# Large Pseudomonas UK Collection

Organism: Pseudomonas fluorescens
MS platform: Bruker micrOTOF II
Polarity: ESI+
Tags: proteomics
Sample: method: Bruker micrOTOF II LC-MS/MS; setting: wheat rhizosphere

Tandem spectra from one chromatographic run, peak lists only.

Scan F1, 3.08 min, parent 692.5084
large (above 15% of base peak):
549.4763 551.4968 552.4991
small (below 15%):
282.2686 313.2556 550.4884 553.5054

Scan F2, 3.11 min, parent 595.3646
large (above 15% of base peak):
301.1277 595.3720
small (below 15%):
302.1307 319.2110 509.2588

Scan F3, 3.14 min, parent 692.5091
large (above 15% of base peak):
551.4948 552.4948
small (below 15%):
282.2660 313.2549 549.4791 550.4741 553.4932

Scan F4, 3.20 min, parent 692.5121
large (above 15% of base peak):
551.4919 552.4958
small (below 15%):
282.2664 313.2591 549.4733 550.4777 553.5052

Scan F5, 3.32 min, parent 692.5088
large (above 15% of base peak):
549.4772 550.4831 551.4913 552.4985
small (below 15%):
239.2285 282.2625 313.2616 548.4695 553.5092

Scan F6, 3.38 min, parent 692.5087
large (above 15% of base peak):
549.4756 550.4796 551.4916 552.4977
small (below 15%):
239.2212 280.2540 282.2658 283.2520 313.2587 553.4959 690.7410

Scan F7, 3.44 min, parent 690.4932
large (above 15% of base peak):
549.4780 550.4802 551.4939
small (below 15%):
239.2246 280.2551 282.2732 311.2495 313.2602 547.4585 548.4582 552.4960

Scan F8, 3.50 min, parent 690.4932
large (above 15% of base peak):
549.4778 550.4815 551.4914
small (below 15%):
237.2125 239.2248 280.2503 282.2650 311.2477 313.2633 547.4660 548.4643 552.4940

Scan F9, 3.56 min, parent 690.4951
large (above 15% of base peak):
549.4773 550.4803 551.4891
small (below 15%):
237.2077 239.2222 280.2491 282.2655 311.2461 313.2591 314.2560 552.4946

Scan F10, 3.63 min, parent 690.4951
large (above 15% of base peak):
549.4790 550.4815 551.4918
small (below 15%):
237.2069 239.2246 280.2511 282.2654 311.2456 313.2634 552.4962

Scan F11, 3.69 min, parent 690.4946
large (above 15% of base peak):
549.4783 550.4808 551.4901
small (below 15%):
237.2091 239.2243 280.2520 282.2644 311.2450 313.2635 552.4907

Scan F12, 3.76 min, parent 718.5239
large (above 15% of base peak):
549.4782 575.4949 576.4980 577.5112 578.5156
small (below 15%):
282.2698 311.2411 339.2807 355.2686 388.2334 550.4810 579.5182 714.7476 715.0936 716.4319

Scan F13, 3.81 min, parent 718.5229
large (above 15% of base peak):
549.4791 575.4927 576.4966 577.5085 578.5104
small (below 15%):
265.2434 280.2558 282.2675 313.2623 388.2339 389.2332 550.4753 579.5182

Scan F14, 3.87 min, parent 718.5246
large (above 15% of base peak):
549.4807 575.4920 576.4971 577.5090 578.5148
small (below 15%):
265.2418 280.2502 282.2638 311.2468 313.2586 550.4720 579.5154 715.1044

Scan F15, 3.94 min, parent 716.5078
large (above 15% of base peak):
575.4943 576.4982 577.5092 578.5122
small (below 15%):
163.9930 237.2122 265.2411 280.2504 282.2724 313.2620 339.2807 549.4748 550.4781 551.4957 571.4628 572.4633 573.4687 669.4403 670.4462 713.4862 714.4838 714.7526

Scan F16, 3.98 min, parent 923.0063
large (above 15% of base peak):
677.9709 789.9842 923.0108
small (below 15%):
565.9524 921.2537

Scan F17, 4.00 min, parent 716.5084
large (above 15% of base peak):
575.4942 576.4979 577.5098
small (below 15%):
163.9927 237.2110 265.2385 280.2554 282.2663 308.2858 311.2528 312.2573 339.2753 549.4760 550.4821 551.4913 571.4615 578.5145 670.4421 713.4839 714.4106 714.7601

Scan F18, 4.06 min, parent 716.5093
large (above 15% of base peak):
575.4944 576.4982 577.5082
small (below 15%):
219.1983 237.2100 265.2412 280.2475 282.2618 308.2802 313.2591 339.2751 549.4776 550.4826 551.4901 572.4730 578.5132 670.4415 713.4869 714.7563

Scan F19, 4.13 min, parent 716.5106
large (above 15% of base peak):
575.4951 576.4975 577.5086
small (below 15%):
237.2070 265.2408 280.2489 281.2547 282.2734 308.2869 311.2541 339.2762 549.4800 550.4760 551.4876 571.4631 572.4647 573.4750 578.5109 670.4352 671.4395 713.4905 714.7544

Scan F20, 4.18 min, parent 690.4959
large (above 15% of base peak):
549.4794 550.4833
small (below 15%):
237.2064 239.2252 280.2510 282.2646 311.2475 313.2602 551.4891 552.4925

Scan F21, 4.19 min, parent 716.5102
large (above 15% of base peak):
575.4943 576.4982 577.5079
small (below 15%):
237.2090 265.2398 280.2520 281.2542 308.2844 311.2486 339.2765 480.2923 549.4774 550.4793 571.4692 572.4626 573.4756 578.5131 670.4482 713.4812 714.7540

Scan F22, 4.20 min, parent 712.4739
large (above 15% of base peak):
549.4789 571.4578 575.4929 576.4924 669.4404
small (below 15%):
163.9917 280.2516 550.4883 551.4797 572.4673 577.5140 670.4416 671.4558 708.9410 709.4230 709.7534 710.0823 710.4167

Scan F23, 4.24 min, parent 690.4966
large (above 15% of base peak):
549.4799 550.4830
small (below 15%):
237.2083 239.2242 280.2508 282.2668 311.2462 313.2618 551.4893 552.4894

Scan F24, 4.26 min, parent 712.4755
large (above 15% of base peak):
549.4813 571.4565 575.4924 576.4996 669.4425 712.4824
small (below 15%):
163.9899 265.2430 280.2502 433.2190 550.4786 551.4913 572.4600 573.4756 577.5119 670.4433 709.4185 709.7571 710.0836

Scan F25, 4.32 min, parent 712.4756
large (above 15% of base peak):
549.4727 571.4593 575.4935 576.4952 669.4372 712.4807
small (below 15%):
163.9964 280.2496 311.2549 550.4783 551.4863 572.4631 573.4734 670.4450 709.4207 709.7410 710.0903

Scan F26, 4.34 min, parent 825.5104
large (above 15% of base peak):
825.5153
small (below 15%):
311.2818 312.2843 421.2466 597.3463

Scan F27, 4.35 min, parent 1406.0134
large (above 15% of base peak):
549.4771 550.4808 575.4936 576.4960 577.5091 690.5031 712.4832 716.5155
small (below 15%):
280.2589 311.2411 551.4892 552.4944 571.4568 578.5081 669.4387 691.5011 692.5112 713.4846 714.4969 717.5196 718.5297 719.5384

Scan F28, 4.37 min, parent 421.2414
large (above 15% of base peak):
309.1197 421.2433
small (below 15%):
153.0385 171.0478 361.2250

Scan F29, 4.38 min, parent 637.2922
large (above 15% of base peak):
337.0103 393.0734 525.1701 581.2344 582.2368 637.2968
small (below 15%):
260.9753 338.0146 394.0723 469.1062 470.1095 526.1749 583.2354 635.3851

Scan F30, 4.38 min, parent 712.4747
large (above 15% of base peak):
571.4577 575.4937 576.4977 669.4375
small (below 15%):
163.9936 265.2402 280.2539 311.2724 549.4795 550.4816 551.4871 572.4630 573.4761 577.5096 670.4444 709.4172 709.7529 710.0706

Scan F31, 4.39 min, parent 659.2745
large (above 15% of base peak):
659.2822
small (below 15%):
323.1707 656.3948 656.7348 657.0620 657.3746

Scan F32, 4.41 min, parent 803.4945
large (above 15% of base peak):
803.5009
small (below 15%):
311.2852 312.2871

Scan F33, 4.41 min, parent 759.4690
large (above 15% of base peak):
759.4746
small (below 15%):
311.2755

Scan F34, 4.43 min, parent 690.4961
large (above 15% of base peak):
549.4799 550.4826
small (below 15%):
237.2077 239.2233 280.2507 282.2673 311.2461 313.2619 551.4884 552.4886

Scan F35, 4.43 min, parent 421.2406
large (above 15% of base peak):
361.2212 421.2444
small (below 15%):
153.0361 171.0526 227.1160 309.1180 310.1230 362.2247 418.2848

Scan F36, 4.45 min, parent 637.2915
large (above 15% of base peak):
337.0115 393.0749 525.1691 581.2338 582.2355 637.2991
small (below 15%):
239.0370 311.2840 325.2611 338.0168 339.0167 394.0779 469.1095 470.1145 526.1667 527.1805 583.2411 635.3989

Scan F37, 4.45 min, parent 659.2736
large (above 15% of base peak):
659.2808
small (below 15%):
311.2805 656.0372 656.3876 657.3712

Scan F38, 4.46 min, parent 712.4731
large (above 15% of base peak):
571.4579 575.4931 576.4951
small (below 15%):
163.9927 265.2369 280.2512 311.2702 339.2787 549.4726 550.4809 572.4633 573.4651 577.5073 669.4366 670.4362 708.9504 709.4135 709.7462 710.0842 710.4097 712.4804

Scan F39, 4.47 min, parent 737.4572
large (above 15% of base peak):
311.2828 421.2444 422.2475 563.4976 737.4587
small (below 15%):
163.9926 423.2546 564.4993 575.4978 597.4838 695.4507 696.4610 734.4515 735.4941

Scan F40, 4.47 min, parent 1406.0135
large (above 15% of base peak):
549.4781 550.4827 575.4945 576.4969 577.5060 690.4995 716.5150
small (below 15%):
280.2538 311.2471 551.4891 552.4932 571.4538 578.5139 669.4465 691.5035 692.5093 712.4862 713.4858 714.4896 717.5203 718.5275 719.5334

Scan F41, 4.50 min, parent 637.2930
large (above 15% of base peak):
337.0111 393.0750 525.1705 581.2345 582.2372 637.2986
small (below 15%):
147.0980 239.0339 295.0945 338.0121 394.0784 413.0399 449.1424 469.1055 470.1094 526.1728 583.2396

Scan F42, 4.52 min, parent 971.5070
large (above 15% of base peak):
335.2074 336.2122 659.2808 660.2820
small (below 15%):
337.2180 637.2963 661.2844 662.2820 677.2893 700.3016

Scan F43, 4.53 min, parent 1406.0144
large (above 15% of base peak):
549.4772 550.4814 575.4935 576.4952 577.5060 690.4991 716.5156
small (below 15%):
237.2092 280.2493 311.2440 551.4885 552.4834 571.4531 578.5140 691.5034 692.5085 712.4825 713.4851 714.4882 717.5202 718.5259 719.5339

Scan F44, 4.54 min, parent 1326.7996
large (above 15% of base peak):
549.4770 550.4793 551.4864 690.5004
small (below 15%):
282.2677 311.2469 552.4924 691.4977 692.5071

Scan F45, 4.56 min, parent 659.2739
large (above 15% of base peak):
657.3600 659.2793
small (below 15%):
656.0470 656.3961 656.7172

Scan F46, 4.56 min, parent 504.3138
large (above 15% of base peak):
254.1225 444.2966 502.3021 504.3193
small (below 15%):
236.1125 332.1724 388.2236 392.1906 442.2791 445.3021

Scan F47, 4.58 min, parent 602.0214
large (above 15% of base peak):
543.3646 602.0244
small (below 15%):
311.2823 325.2008 491.2580 521.3771

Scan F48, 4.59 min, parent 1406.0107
large (above 15% of base peak):
549.4779 550.4792 575.4936 576.4971 577.5075 690.5001 716.5168
small (below 15%):
265.2380 280.2519 311.2463 551.4894 552.4940 571.4562 578.5095 691.5039 692.5109 712.4799 713.4890 714.4912 717.5190 718.5261 719.5286

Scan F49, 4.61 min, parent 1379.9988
large (above 15% of base peak):
549.4783 550.4803 690.4992
small (below 15%):
239.2245 280.2520 454.2751 551.4886 552.4927 691.5021 692.5060

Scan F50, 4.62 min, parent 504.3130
large (above 15% of base peak):
444.2969 504.3188
small (below 15%):
236.1131 254.1220 311.2796 332.1738 388.2325 392.1896 445.2989 501.3605 502.3043

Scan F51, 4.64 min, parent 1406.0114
large (above 15% of base peak):
549.4776 550.4803 575.4930 576.4976 577.5046 690.4987 716.5160
small (below 15%):
237.2078 280.2512 311.2461 551.4888 552.4960 571.4628 578.5111 669.4401 691.5010 692.5094 712.4807 713.4876 714.4902 717.5173 718.5314

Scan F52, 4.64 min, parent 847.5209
large (above 15% of base peak):
847.5276
small (below 15%):
311.2831

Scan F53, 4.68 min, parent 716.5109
large (above 15% of base peak):
575.4949 576.4982 577.5058
small (below 15%):
237.2060 265.2385 280.2503 281.2569 308.2820 311.2519 339.2789 578.5122

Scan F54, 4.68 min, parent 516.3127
large (above 15% of base peak):
456.2944 516.3159
small (below 15%):
202.1075 248.1143 266.1272 344.1711 404.1978 457.2979 513.3199

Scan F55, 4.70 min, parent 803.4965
large (above 15% of base peak):
803.5022
small (below 15%):
311.2817

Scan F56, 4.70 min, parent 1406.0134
large (above 15% of base peak):
549.4768 550.4790 575.4922 576.4963 577.5035 690.5005 716.5167
small (below 15%):
280.2490 311.2426 454.2800 551.4871 552.4913 571.4647 578.5126 691.5007 692.5063 712.4801 713.4869 714.4877 717.5184 718.5320 719.5287

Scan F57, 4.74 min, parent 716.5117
large (above 15% of base peak):
575.4951 576.4980 577.5079
small (below 15%):
237.2076 265.2425 280.2495 281.2522 308.2827 311.2480 339.2766 578.5112

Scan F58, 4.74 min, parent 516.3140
large (above 15% of base peak):
516.3179
small (below 15%):
202.1079 220.1166 248.1159 249.1172 266.1260 344.1698 345.1751 400.2339 404.1915 405.2120 406.2275 456.2942 457.3009 460.2604

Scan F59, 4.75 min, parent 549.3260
large (above 15% of base peak):
489.3076 549.3298
small (below 15%):
265.0564 276.1472 377.1785 378.1874 419.1859 434.2455 437.2036 438.2084 490.3131 546.3690 547.3645

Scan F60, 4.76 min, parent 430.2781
large (above 15% of base peak):
318.1566 430.2813
small (below 15%):
319.1561 427.3236

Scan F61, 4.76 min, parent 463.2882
large (above 15% of base peak):
351.1678 463.2913
small (below 15%):
352.1649

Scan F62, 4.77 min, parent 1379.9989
large (above 15% of base peak):
549.4786 550.4817 690.5021
small (below 15%):
311.2481 551.4896 552.4944 691.5057 692.5105

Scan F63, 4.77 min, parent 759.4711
large (above 15% of base peak):
759.4746
small (below 15%):
184.0582 311.2838
